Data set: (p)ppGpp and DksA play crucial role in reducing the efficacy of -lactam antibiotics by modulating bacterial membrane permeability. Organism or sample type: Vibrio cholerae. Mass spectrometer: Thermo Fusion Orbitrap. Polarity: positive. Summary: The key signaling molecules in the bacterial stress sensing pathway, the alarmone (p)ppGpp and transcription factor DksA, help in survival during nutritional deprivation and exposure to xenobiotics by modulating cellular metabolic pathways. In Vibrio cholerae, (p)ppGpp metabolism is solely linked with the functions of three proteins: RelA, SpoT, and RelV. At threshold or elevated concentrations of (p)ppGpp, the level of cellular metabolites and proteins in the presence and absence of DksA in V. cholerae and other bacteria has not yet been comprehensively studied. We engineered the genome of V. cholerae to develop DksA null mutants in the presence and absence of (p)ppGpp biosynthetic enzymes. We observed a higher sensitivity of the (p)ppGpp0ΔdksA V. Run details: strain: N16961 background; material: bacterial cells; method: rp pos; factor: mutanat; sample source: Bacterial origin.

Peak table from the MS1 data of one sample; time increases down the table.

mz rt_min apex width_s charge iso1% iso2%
403.128 4.59 4.1e4 275 - - -
537.099 4.77 8.5e4 11 2 41 -
261.145 4.80 2.4e5 11 1 14 -
155.032 4.80 1.8e5 5 - - -
115.039 4.80 6.4e4 9 - - -
255.059 4.83 1.5e5 20 1 9 -
354.079 4.83 6.6e4 5 - - -
196.097 4.83 6.3e4 5 - - -
233.077 4.86 6.4e4 20 - - -
302.196 4.89 3.1e5 7 1 17 -
220.118 4.92 1.2e5 5 - - -
242.100 4.92 7.0e4 5 - - -
229.155 4.92 6.3e4 7 - - -
243.183 5.00 1.3e5 5 2 31 -
326.110 5.12 8.2e5 7 - - -
719.310 5.18 8.7e5 7 - - -
311.099 5.18 1.5e5 5 - - -
229.155 5.24 1.4e5 11 - - -
730.243 5.27 3.6e5 7 1 31 7
365.625 5.27 2.1e5 9 2 34 -
752.225 5.27 5.5e4 7 1 33 -
157.084 5.27 3.8e4 16 - - -
922.389 5.33 4.9e5 7 - - -
205.097 5.48 4.4e5 7 1 12 -
188.071 5.48 1.4e5 5 - - -
293.191 5.51 4.4e4 7 2 52 -
549.078 5.54 3.1e5 7 2 36 -
728.227 5.54 1.5e5 7 1 33 -
364.617 5.54 6.0e4 7 2 39 -
227.175 5.54 3.5e4 5 - - -
298.097 5.57 1.3e6 7 1 11 4
396.544 5.74 1.5e5 9 2 28 -
792.081 5.74 4.8e4 9 1 21 -
316.212 5.80 3.5e4 5 - - -
231.170 5.86 8.5e4 7 - - -
371.217 5.86 8.1e4 7 3 44 -
102.091 5.86 4.2e4 20 - - -
125.039 5.95 5.4e4 238 - - -
162.991 6.01 3.5e4 27 - - -
149.003 6.04 1.1e5 262 - - -
